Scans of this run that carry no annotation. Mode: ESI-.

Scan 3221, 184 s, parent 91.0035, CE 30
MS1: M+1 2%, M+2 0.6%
strong (>30%): 44.9981

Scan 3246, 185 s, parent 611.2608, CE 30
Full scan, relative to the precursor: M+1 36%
strong (>30%): 203.0821
medium (5-30%): 407.2791
weak (<5%): 204.0850 116.0505 159.0927

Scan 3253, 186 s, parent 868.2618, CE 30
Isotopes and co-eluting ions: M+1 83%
strong (>30%): 462.0981 461.0907 375.0663
medium (5-30%): 276.0197 331.0244 330.0180 258.0099 463.1007 416.0930 287.0347 401.0809
weak (<5%): 345.0411 461.1702 448.1831 460.0941 242.9991 332.0371 299.1361

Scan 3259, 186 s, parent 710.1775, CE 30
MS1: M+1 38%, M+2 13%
strong (>30%): 304.0144 462.0978 258.0097 375.0680 461.0889
medium (5-30%): 276.0199 331.0261 287.0353 330.0170 416.0937 286.0147 401.0816 88.0237 154.1162 77.8787

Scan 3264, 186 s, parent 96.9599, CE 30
strong (>30%): 96.9600
medium (5-30%): 78.9589
weak (<5%): 49.9575 46.0646 69.0134 83.1089

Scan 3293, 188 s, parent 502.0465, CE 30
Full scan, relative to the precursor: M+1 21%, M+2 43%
strong (>30%): 330.0175 251.9515 259.0167 456.0420
medium (5-30%): 348.0273 284.0121 303.0062 253.0834 171.9333 198.0323 292.9773 198.9442
weak (<5%): 297.1097 383.0237 61.9885 258.0063 249.9360 297.9583

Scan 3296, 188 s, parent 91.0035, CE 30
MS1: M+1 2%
strong (>30%): 44.9981

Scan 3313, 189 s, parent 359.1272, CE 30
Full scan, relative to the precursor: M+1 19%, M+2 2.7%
strong (>30%): 238.1078 313.0484 74.0246
medium (5-30%): 120.0122 272.0959 359.1269 254.0851 220.0976
weak (<5%): 183.9700 269.0532 119.0864 125.8733 314.0532 98.9559 238.0831 208.0981 239.1095 90.9288

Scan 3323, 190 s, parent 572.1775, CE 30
strong (>30%): 313.0483
weak (<5%): 314.0519 268.0512 269.0544

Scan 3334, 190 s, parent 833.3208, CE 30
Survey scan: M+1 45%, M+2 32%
strong (>30%): 313.0485
medium (5-30%): 314.0535 268.0515
weak (<5%): 573.1865 269.0556 312.0393 266.0520

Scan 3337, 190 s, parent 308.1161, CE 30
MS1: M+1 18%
strong (>30%): 308.1168
weak (<5%): 130.0620 87.0085 124.0072 217.8598 80.9649 164.0704 215.7659

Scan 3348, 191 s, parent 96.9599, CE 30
strong (>30%): 96.9600
medium (5-30%): 78.9589
weak (<5%): 54.0489

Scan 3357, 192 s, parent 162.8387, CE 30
strong (>30%): 162.8387
weak (<5%): 91.0552 119.0496 73.0297 107.9262 85.0292 89.0251 88.9427

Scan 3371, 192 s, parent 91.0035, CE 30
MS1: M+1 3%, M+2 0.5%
strong (>30%): 44.9981

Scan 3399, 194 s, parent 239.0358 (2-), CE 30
strong (>30%): 80.9650 79.9572
medium (5-30%): 219.0206 176.0548 200.0025 353.1158 122.9756 299.1429 397.1063 352.1091 175.5514 110.1985 126.7233 62.7154 239.0358 276.1253 145.1325 61.2333

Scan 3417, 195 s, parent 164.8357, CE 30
strong (>30%): 164.8358 121.0293
medium (5-30%): 147.0451
weak (<5%): 72.9925 89.9415 49.9213 81.0588

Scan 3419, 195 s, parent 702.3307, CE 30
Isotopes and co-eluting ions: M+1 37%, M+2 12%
strong (>30%): 702.3264 270.1201 538.2616 582.2869 170.0569 658.3037
medium (5-30%): 423.1987 421.1682 482.2223 438.1983 543.2397 390.1625 453.9153 524.1880 291.9054

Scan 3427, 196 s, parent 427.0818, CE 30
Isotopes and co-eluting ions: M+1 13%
strong (>30%): 257.1289
medium (5-30%): 79.9573 345.1078 98.9558 242.9992 96.9601
weak (<5%): 383.2240 80.9653 241.0004 167.0356 128.0354 227.1023 124.0074 212.1393 85.9555 272.7965 56.9174 97.9786

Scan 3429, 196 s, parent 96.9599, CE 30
strong (>30%): 96.9600
medium (5-30%): 78.9589

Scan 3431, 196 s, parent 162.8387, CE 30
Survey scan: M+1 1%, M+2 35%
strong (>30%): 162.8386
weak (<5%): 91.0551 119.0498 59.0138 73.0295

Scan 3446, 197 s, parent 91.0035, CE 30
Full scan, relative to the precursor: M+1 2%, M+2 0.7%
strong (>30%): 44.9981

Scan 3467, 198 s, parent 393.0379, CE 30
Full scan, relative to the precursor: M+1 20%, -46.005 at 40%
strong (>30%): 347.0326
medium (5-30%): 274.0167 254.9712 303.0390 262.1375
weak (<5%): 183.9699 96.9604 79.9575 348.0367 124.0072 98.9649 347.0740

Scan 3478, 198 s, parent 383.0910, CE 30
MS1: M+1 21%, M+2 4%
strong (>30%): 301.1186 347.0327 257.1291 80.9651
medium (5-30%): 241.0975 214.1234 79.9572 229.0974 383.0903 217.9309 315.0966
weak (<5%): 146.0611 254.9699 274.0155 346.9888 122.0610 348.0307 238.2259

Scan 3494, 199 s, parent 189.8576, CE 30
strong (>30%): 143.8648
medium (5-30%): 148.0436 189.8578 46.9960 142.0508 102.9486 161.8760 61.9884
weak (<5%): 146.9375 161.8934 79.9574 98.0614

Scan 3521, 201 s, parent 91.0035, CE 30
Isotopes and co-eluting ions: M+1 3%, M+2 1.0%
strong (>30%): 44.9981

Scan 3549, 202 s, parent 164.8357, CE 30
strong (>30%): 121.0292 164.8358
weak (<5%): 147.0443 119.0494 77.0396

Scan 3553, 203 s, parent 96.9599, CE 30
strong (>30%): 96.9600
medium (5-30%): 78.9589

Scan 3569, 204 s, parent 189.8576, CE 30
strong (>30%): 143.8648
medium (5-30%): 148.0434 46.9961 142.0506 102.9486 189.8575 161.8753 61.9882
weak (<5%): 73.0296 146.9381 98.0612 148.0570 146.0610 123.8535 84.0453

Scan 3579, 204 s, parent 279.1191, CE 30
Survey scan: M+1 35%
strong (>30%): 61.9883 243.1712
medium (5-30%): 197.1178 80.9650 204.2215 51.8963

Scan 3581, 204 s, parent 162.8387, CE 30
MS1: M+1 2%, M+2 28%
strong (>30%): 162.8386
weak (<5%): 119.0499 91.0551 59.0137 44.9981

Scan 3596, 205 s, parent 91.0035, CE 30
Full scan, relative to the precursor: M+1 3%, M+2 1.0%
strong (>30%): 44.9981

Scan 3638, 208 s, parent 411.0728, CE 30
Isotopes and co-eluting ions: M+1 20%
strong (>30%): 331.1185 411.0784 287.1393
medium (5-30%): 243.1485 313.1153
weak (<5%): 255.0877 301.1085 215.1188 257.1166 79.9574 367.0936 393.0797 392.2659 80.9652 120.8822 109.9574

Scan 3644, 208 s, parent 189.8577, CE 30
strong (>30%): 143.8648
medium (5-30%): 189.8578 102.9488 161.8758 61.9883 148.0431 46.9961 142.0507
weak (<5%): 146.9384 73.0292 146.0617 161.8922 141.8689

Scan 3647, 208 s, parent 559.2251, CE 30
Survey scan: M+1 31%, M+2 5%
strong (>30%): 128.0351
medium (5-30%): 559.2204 241.1190 239.0668 352.1496 370.1611 541.2135
weak (<5%): 281.0773 308.1602 188.0553 257.0768 113.0242 197.1294 170.0450 497.2278 259.1305 180.1029 299.0899

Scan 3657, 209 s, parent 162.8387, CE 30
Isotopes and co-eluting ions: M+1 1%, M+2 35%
strong (>30%): 162.8387
weak (<5%): 91.0552 119.0502 59.0137 85.0297 147.1825

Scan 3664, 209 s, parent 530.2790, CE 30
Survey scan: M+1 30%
strong (>30%): 530.2780
weak (<5%): 58.9209 160.8425 128.0353 80.9653 211.0936 226.7712 95.1174

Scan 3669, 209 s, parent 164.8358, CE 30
strong (>30%): 121.0292 164.8357
weak (<5%): 147.0449 77.0396

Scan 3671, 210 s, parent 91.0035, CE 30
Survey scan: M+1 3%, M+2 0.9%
strong (>30%): 44.9981

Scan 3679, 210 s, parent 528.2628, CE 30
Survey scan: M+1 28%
strong (>30%): 528.2624
weak (<5%): 80.9649 492.0642 62.9184

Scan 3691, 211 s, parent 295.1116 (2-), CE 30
strong (>30%): 295.1124
medium (5-30%): 147.0594 147.0448 164.0713 80.9650 99.0561
weak (<5%): 508.2357 79.9572 509.2405 494.2568 510.2476 203.1183 187.0175 253.6137 247.1081 96.9597 91.0551 259.0745

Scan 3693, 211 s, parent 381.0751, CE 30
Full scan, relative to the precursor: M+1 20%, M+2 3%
strong (>30%): 256.1166 255.1134
medium (5-30%): 79.9572 80.9650 303.0866
weak (<5%): 241.0933 213.1108 302.1220 216.9812 212.1080 137.0247 240.0905 255.0793 256.0805 301.1192 258.1328

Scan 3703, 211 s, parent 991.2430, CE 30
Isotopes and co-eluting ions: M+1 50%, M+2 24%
strong (>30%): 348.0857
medium (5-30%): 314.0986 296.0880 330.0754
weak (<5%): 143.0458 160.0069 239.0669 349.0889 227.0668 128.0352 177.0341

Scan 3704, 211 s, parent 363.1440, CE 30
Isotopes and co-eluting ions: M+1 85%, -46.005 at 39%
strong (>30%): 317.1383 287.1282
medium (5-30%): 80.9653 202.9289 79.9572
weak (<5%): 158.9395 93.9827

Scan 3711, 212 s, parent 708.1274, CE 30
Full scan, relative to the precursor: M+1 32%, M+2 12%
strong (>30%): 212.0017
weak (<5%): 80.9650 348.0858 213.0048 79.9571

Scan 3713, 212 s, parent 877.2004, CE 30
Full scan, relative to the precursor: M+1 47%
strong (>30%): 255.1133
medium (5-30%): 381.0757
weak (<5%): 256.1157 177.0552 301.1174 212.1082 207.0648

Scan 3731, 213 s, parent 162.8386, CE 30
strong (>30%): 162.8386
weak (<5%): 91.0551 119.0501 59.0137

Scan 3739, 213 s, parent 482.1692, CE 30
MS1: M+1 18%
strong (>30%): 306.1373
medium (5-30%): 482.1682
weak (<5%): 307.1401 152.9942

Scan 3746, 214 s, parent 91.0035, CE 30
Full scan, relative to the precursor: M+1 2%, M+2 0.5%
strong (>30%): 44.9981

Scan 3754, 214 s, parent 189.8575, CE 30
strong (>30%): 143.8649
medium (5-30%): 161.8756 189.8570 102.9486 61.9881
weak (<5%): 142.0507 139.9709 146.9388 143.9269

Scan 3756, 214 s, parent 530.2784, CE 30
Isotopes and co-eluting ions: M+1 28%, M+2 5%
strong (>30%): 530.2764
weak (<5%): 58.9208

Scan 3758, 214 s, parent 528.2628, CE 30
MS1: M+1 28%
strong (>30%): 528.2621
weak (<5%): 528.0499 527.2812 528.4711

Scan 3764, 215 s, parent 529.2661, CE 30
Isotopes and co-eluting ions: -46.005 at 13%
strong (>30%): 529.2657
medium (5-30%): 285.0759
weak (<5%): 58.9209 80.9652 381.0435 406.6649 286.0796 158.8208 181.0515 482.8432 315.9936 119.8915

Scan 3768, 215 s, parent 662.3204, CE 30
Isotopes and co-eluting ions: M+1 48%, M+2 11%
strong (>30%): 662.3199
weak (<5%): 80.9652 581.2017 367.1180 533.1807 165.0555 152.9954 355.1177 503.1678 551.1904 195.0666 171.0067

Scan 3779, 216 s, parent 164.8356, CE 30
strong (>30%): 121.0292 164.8357
medium (5-30%): 147.0448
weak (<5%): 77.0397 111.9521 93.0344 70.0448

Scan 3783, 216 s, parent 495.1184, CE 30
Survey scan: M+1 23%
strong (>30%): 348.0857 296.0874 314.0995
medium (5-30%): 365.1964 129.0560 143.0466 160.0075 239.0667 128.0357 413.2341 330.0771 349.0874 80.9655 369.2113 275.9139 111.0599 445.2172 83.1079

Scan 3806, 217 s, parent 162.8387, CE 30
strong (>30%): 162.8386
weak (<5%): 91.0552 119.0500 59.0138

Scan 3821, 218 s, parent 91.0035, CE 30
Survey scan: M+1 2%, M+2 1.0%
strong (>30%): 44.9981

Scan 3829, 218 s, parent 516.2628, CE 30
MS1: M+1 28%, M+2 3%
strong (>30%): 516.2625
weak (<5%): 57.3635

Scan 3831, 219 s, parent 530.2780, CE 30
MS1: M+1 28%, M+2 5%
strong (>30%): 530.2765
weak (<5%): 58.9208 58.9166

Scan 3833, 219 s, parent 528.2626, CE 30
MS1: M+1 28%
strong (>30%): 528.2620
weak (<5%): 285.0758

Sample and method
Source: Mus musculus
Instrument: Thermo Orbitrap Exploris 120
Preparation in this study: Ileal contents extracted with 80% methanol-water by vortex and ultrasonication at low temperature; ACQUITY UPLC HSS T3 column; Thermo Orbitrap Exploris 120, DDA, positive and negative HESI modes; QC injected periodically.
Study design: Young mice were gavaged with sodium fluoride at low or high dose or with saline for 8 weeks to test how fluoride affects the intestinal barrier and gut microbiota. Ileal contents were profiled by untargeted metabolomics to link metabolite changes to barrier and cytoskeleton effects.
Time: 8 weeks
Dose: 12 mg/kg
Extract: 80% methanol-water
Treatment: sodium fluoride (gavage)
Strain: C57BL/6J
Material: ileal contents
Project: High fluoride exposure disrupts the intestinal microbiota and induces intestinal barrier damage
